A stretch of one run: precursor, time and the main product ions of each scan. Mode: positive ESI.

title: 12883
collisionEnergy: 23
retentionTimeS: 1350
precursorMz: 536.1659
mzs: [74.0781, 87.0525, 108.9879, 152.1015, 187.7905, 281.0523, 299.0627, 350.7029, 412.6660, 415.0370, 503.1058]
intensities: [0.248, 0.302, 0.306, 0.319, 0.310, 0.356, 1.000, 0.489, 0.310, 0.691, 0.569]

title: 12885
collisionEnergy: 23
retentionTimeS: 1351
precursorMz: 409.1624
mzs: [67.8264, 73.5546, 84.7882, 92.4758, 103.3421, 103.6810, 132.4913, 180.7489, 192.2775, 409.1614]
intensities: [0.160, 0.162, 0.148, 0.157, 0.160, 0.142, 0.170, 0.171, 0.168, 1.000]

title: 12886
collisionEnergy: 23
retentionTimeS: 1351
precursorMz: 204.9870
mzs: [60.0141, 103.9881, 186.0613, 187.7892, 204.9869]
intensities: [0.187, 0.190, 0.177, 0.192, 1.000]

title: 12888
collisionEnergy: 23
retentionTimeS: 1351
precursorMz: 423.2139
mzs: [105.8673, 164.9198, 177.0463, 423.2144]
intensities: [0.052, 0.065, 0.050, 1.000]

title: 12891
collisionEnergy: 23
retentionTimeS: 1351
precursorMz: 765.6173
mzs: [164.9212, 184.0734, 423.4352, 619.4224, 682.2266, 682.9746]
intensities: [0.240, 1.000, 0.190, 0.174, 0.193, 0.183]

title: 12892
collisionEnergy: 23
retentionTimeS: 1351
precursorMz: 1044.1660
mzs: [175.8550, 203.2568, 327.2014, 456.0178, 479.0229, 527.8687, 806.4488]
intensities: [0.878, 0.869, 0.810, 0.794, 0.814, 0.792, 1.000]

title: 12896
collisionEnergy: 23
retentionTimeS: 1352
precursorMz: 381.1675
mzs: [52.9285, 54.8993, 182.0075, 381.1671]
intensities: [0.038, 0.036, 0.039, 1.000]

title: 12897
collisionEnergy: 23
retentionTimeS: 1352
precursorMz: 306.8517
mzs: [104.8945, 164.9205, 186.1009, 306.8517]
intensities: [0.078, 1.000, 0.078, 0.989]

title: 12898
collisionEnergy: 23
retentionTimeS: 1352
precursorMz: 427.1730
mzs: [63.0016, 94.9098, 95.0464, 95.9199, 427.1730]
intensities: [0.099, 0.092, 0.105, 0.106, 1.000]

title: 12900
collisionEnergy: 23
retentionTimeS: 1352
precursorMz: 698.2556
mzs: [88.9782, 124.1303, 164.9203, 221.0839, 232.2220, 239.0946, 295.1035, 299.0623, 567.2722, 576.4258]
intensities: [0.662, 0.551, 0.677, 0.705, 0.617, 0.735, 1.000, 0.709, 0.588, 0.625]

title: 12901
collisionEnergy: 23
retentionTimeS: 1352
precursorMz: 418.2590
mzs: [241.9250, 253.2602, 256.7248, 317.2658, 349.1079]
intensities: [0.888, 0.917, 0.859, 1.000, 0.891]

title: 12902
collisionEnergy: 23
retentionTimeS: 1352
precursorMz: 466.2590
mzs: [67.0839, 78.9147, 142.1573, 232.9636, 251.2381, 308.9091, 460.5245]
intensities: [0.865, 0.822, 1.000, 0.895, 0.847, 0.953, 0.897]

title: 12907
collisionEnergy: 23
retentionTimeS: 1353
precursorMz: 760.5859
mzs: [149.0450, 184.0732, 225.0436, 239.0951, 281.0516, 283.0490, 299.0620, 300.0637, 301.0602, 355.0703, 357.0681, 359.0292, 417.0347, 429.0902, 430.0896, 431.0870, 504.1078, 505.1050]
intensities: [0.165, 1.000, 0.144, 0.142, 0.340, 0.183, 0.890, 0.375, 0.413, 0.277, 0.255, 0.215, 0.229, 0.224, 0.278, 0.509, 0.165, 0.323]

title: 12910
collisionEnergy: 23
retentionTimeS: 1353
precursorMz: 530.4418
mzs: [62.9968, 74.9496, 185.0190, 224.8388, 361.8645, 437.0179, 516.2825, 520.2395]
intensities: [0.826, 0.898, 0.812, 0.854, 0.837, 1.000, 0.928, 0.911]

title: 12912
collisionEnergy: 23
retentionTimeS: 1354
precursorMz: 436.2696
mzs: [58.1439, 68.7694, 182.4292, 248.4799, 284.5795, 312.3805, 383.3260]
intensities: [0.849, 0.892, 0.869, 0.845, 1.000, 0.845, 0.908]

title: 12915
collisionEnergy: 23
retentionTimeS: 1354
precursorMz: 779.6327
mzs: [88.9905, 184.0734, 184.0826, 383.2953, 779.6285]
intensities: [0.160, 1.000, 0.141, 0.148, 0.273]

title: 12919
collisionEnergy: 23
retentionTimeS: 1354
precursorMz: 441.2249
mzs: [80.0060, 89.0473, 166.2069, 355.7203, 369.8122, 441.2244]
intensities: [0.025, 0.031, 0.027, 0.025, 0.025, 1.000]

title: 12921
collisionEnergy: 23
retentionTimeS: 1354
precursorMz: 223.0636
mzs: [50.9054, 55.9825, 223.0630]
intensities: [0.226, 0.227, 1.000]

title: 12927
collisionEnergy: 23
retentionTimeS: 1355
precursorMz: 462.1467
mzs: [54.8651, 74.9476, 91.5136, 121.7274, 126.6873, 366.6560, 451.3251]
intensities: [0.811, 0.840, 0.958, 0.942, 1.000, 0.885, 0.830]

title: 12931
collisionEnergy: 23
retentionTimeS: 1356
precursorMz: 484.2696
mzs: [55.6286, 60.2806, 83.6408, 118.2866, 325.0644, 353.9458, 484.2755]
intensities: [0.373, 0.314, 0.322, 0.362, 0.362, 0.348, 1.000]

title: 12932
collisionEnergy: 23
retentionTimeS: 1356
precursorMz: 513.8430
mzs: [95.9275, 115.8421, 146.0078, 388.3163, 459.0415]
intensities: [0.845, 0.918, 0.768, 1.000, 0.932]

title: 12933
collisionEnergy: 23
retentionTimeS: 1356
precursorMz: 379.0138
mzs: [224.2318, 230.0525, 275.1121, 280.0110]
intensities: [0.854, 0.833, 1.000, 0.772]

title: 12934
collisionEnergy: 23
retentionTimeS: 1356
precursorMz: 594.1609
mzs: [106.9020, 134.1472, 174.0575, 215.2106, 365.8392, 408.8874]
intensities: [0.938, 0.826, 0.821, 0.916, 1.000, 0.920]

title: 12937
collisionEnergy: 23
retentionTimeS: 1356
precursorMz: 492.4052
mzs: [57.6793, 80.1483, 89.5521, 106.1104, 134.2320, 146.9154, 176.4491, 248.6568]
intensities: [0.797, 0.911, 1.000, 0.800, 0.820, 0.974, 0.803, 0.933]

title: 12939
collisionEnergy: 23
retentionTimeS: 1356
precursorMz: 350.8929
mzs: [65.9423, 146.1914, 158.0998, 262.7525, 278.7068]
intensities: [0.823, 0.908, 0.962, 0.866, 1.000]

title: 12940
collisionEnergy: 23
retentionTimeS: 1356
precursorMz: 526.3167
mzs: [69.1030, 97.0771, 144.9307, 166.0252, 182.0372, 257.8446, 307.8983, 487.7317]
intensities: [0.779, 0.832, 0.979, 0.940, 0.926, 0.892, 0.942, 1.000]

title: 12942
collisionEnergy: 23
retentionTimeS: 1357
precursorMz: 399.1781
mzs: [82.0730, 89.0886, 202.0888, 222.9489, 246.1777, 399.1778]
intensities: [0.013, 0.013, 0.029, 0.012, 0.012, 1.000]

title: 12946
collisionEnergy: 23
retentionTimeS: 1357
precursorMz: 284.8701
mzs: [71.9905, 134.0510, 164.9203, 202.0658]
intensities: [0.438, 0.411, 1.000, 0.592]

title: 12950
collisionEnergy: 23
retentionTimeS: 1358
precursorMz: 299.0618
mzs: [66.9253, 76.9092, 81.0256, 104.0071, 117.1248, 130.9776, 225.1267, 256.2598, 299.0620]
intensities: [0.346, 0.346, 0.360, 0.411, 0.392, 0.406, 0.719, 0.401, 1.000]

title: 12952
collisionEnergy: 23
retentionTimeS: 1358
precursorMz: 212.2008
mzs: [63.0231, 66.9394, 79.0033, 93.0604, 132.8999, 201.0977, 212.2007]
intensities: [0.106, 0.110, 0.125, 0.101, 0.118, 0.109, 1.000]

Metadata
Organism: Homo sapiens
Instrument: Thermo Orbitrap Exploris 240
Study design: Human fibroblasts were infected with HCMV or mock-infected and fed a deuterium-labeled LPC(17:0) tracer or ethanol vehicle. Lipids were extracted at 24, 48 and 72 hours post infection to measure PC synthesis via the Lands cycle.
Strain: HFF-hTERT fibroblasts
Material: cultured fibroblast cells
Treatment: mock infection
Time: 24 hours post infection
Sample: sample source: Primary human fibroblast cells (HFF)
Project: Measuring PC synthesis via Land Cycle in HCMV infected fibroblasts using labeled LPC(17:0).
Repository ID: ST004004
